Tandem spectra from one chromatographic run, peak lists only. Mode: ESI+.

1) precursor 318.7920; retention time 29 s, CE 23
{"ions": {"66.069": 15, "77.915": 15, "88.978": 28, "128.155": 17, "145.980": 17, "203.085": 100, "216.270": 16, "275.768": 15}}

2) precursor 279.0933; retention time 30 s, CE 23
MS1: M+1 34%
{"ions": {"57.949": 8, "58.974": 6, "173.929": 8, "194.096": 6, "202.078": 41, "279.093": 100}}

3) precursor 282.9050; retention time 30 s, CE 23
{"ions": {"77.016": 18, "80.048": 19, "101.854": 16, "148.988": 17, "202.078": 100, "203.081": 17}}

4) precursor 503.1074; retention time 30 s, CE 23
{"ions": {"78.875": 16, "79.085": 19, "85.895": 15, "149.045": 16, "202.078": 100, "281.052": 17, "299.062": 41, "353.033": 18, "415.037": 23, "460.178": 19}}

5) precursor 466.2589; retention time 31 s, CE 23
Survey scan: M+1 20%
{"ions": {"92.986": 18, "100.095": 15, "183.098": 17, "202.078": 100, "245.083": 15, "345.781": 16, "360.126": 21}}

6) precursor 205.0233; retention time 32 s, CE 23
{"ions": {"88.978": 14, "128.858": 7, "143.921": 8, "187.046": 6, "195.004": 6, "200.845": 7, "202.078": 45, "203.082": 7, "205.023": 100}}

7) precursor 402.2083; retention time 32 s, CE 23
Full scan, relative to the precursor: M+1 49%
{"ions": {"57.925": 16, "100.974": 14, "115.028": 16, "202.078": 100, "228.962": 68, "283.263": 17, "359.055": 15, "373.107": 19}}

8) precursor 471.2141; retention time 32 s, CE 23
{"ions": {"202.078": 96, "257.776": 15, "342.655": 16, "378.825": 15, "386.752": 14, "471.212": 100}}

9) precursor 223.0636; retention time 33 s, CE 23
{"ions": {"69.903": 16, "77.920": 16, "91.937": 19, "97.887": 17, "223.063": 100}}

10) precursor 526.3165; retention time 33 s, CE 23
{"ions": {"89.888": 98, "153.116": 97, "181.440": 100, "203.335": 90, "289.921": 86}}

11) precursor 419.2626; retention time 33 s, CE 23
{"ions": {"77.898": 82, "140.826": 100, "408.803": 93, "414.902": 78}}

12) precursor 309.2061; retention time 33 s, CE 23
{"ions": {"63.893": 99, "65.040": 97, "90.977": 86, "261.045": 100, "277.227": 89, "297.133": 92}}

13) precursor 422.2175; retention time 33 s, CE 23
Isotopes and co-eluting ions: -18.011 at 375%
{"ions": {"59.954": 92, "89.892": 94, "127.991": 88, "129.942": 95, "134.128": 92, "227.201": 100, "259.192": 88}}

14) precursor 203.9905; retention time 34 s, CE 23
{"ions": {"59.054": 13, "167.026": 11, "203.990": 100}}

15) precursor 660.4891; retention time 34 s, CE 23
{"ions": {"92.093": 100, "102.874": 83, "136.044": 81, "165.970": 94, "344.007": 95}}

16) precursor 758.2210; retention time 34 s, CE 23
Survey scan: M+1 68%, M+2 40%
{"ions": {"80.948": 8, "88.978": 7, "149.045": 11, "167.056": 9, "221.085": 24, "225.043": 13, "239.095": 26, "281.051": 39, "295.103": 9, "299.062": 100, "313.113": 7, "341.018": 12, "355.070": 41, "359.027": 34, "415.036": 43, "429.088": 73, "503.107": 53, "758.226": 11}}

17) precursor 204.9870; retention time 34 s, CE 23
{"ions": {"88.978": 16, "152.813": 9, "204.987": 100}}

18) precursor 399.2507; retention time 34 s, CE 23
{"ions": {"82.003": 81, "158.021": 91, "213.144": 100}}

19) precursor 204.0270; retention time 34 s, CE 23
{"ions": {"88.978": 11, "141.968": 9, "204.027": 100}}

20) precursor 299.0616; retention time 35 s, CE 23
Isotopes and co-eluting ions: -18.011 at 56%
{"ions": {"166.994": 67, "171.160": 71, "225.127": 100}}

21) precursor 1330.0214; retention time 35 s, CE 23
{"ions": {"149.863": 73, "178.916": 77, "256.203": 100, "260.838": 82, "464.158": 94, "1119.660": 86}}

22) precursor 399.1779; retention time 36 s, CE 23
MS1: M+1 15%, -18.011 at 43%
{"ions": {"77.023": 2, "92.895": 2, "228.968": 2, "399.178": 100}}

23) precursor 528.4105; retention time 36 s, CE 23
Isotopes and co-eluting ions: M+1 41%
{"ions": {"88.978": 56, "89.060": 61, "121.996": 50, "122.122": 55, "188.857": 54, "202.089": 100, "236.110": 52, "400.370": 52, "489.859": 51}}

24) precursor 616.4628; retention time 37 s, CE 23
{"ions": {"81.973": 81, "82.564": 85, "100.332": 86, "113.626": 96, "134.229": 84, "141.336": 92, "141.429": 87, "244.575": 89, "371.259": 100, "532.067": 92}}

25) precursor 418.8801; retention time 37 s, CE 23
{"ions": {"73.073": 47, "122.063": 50, "140.081": 48, "145.183": 56, "167.014": 44, "180.040": 51, "191.010": 55, "202.089": 100, "207.888": 49, "261.185": 46}}

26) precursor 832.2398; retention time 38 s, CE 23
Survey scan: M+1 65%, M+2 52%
{"ions": {"155.144": 8, "184.882": 8, "209.870": 8, "221.085": 12, "228.967": 15, "239.095": 13, "281.051": 14, "299.062": 27, "355.069": 100, "415.036": 15, "429.089": 12, "460.739": 9, "601.846": 9, "748.940": 9}}

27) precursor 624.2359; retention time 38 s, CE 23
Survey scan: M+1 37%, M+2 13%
{"ions": {"71.008": 67, "113.182": 70, "130.283": 65, "228.964": 100, "264.513": 62, "367.491": 80}}

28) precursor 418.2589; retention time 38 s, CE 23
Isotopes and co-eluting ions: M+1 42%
{"ions": {"50.117": 47, "52.115": 45, "56.268": 44, "56.490": 53, "56.686": 45, "69.491": 55, "72.155": 46, "74.429": 44, "84.364": 45, "126.257": 52, "138.516": 56, "202.089": 100, "229.196": 51, "233.401": 46, "234.651": 47, "253.632": 46}}

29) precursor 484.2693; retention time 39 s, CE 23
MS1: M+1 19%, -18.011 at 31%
{"ions": {"76.018": 30, "118.834": 34, "121.939": 33, "202.089": 63, "211.001": 28, "362.950": 28, "417.954": 28, "484.276": 100}}

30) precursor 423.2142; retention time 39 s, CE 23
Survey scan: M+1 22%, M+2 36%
{"ions": {"60.912": 5, "135.004": 4, "202.090": 9, "228.970": 6, "295.317": 4, "423.214": 100}}

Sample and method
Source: Homo sapiens
MS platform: Thermo Orbitrap Exploris 240
Treatment: HCMV infection (TB40/E-GFP)
Time: 24 hours post infection
Material: cultured fibroblast cells
Strain: HFF-hTERT fibroblasts
Run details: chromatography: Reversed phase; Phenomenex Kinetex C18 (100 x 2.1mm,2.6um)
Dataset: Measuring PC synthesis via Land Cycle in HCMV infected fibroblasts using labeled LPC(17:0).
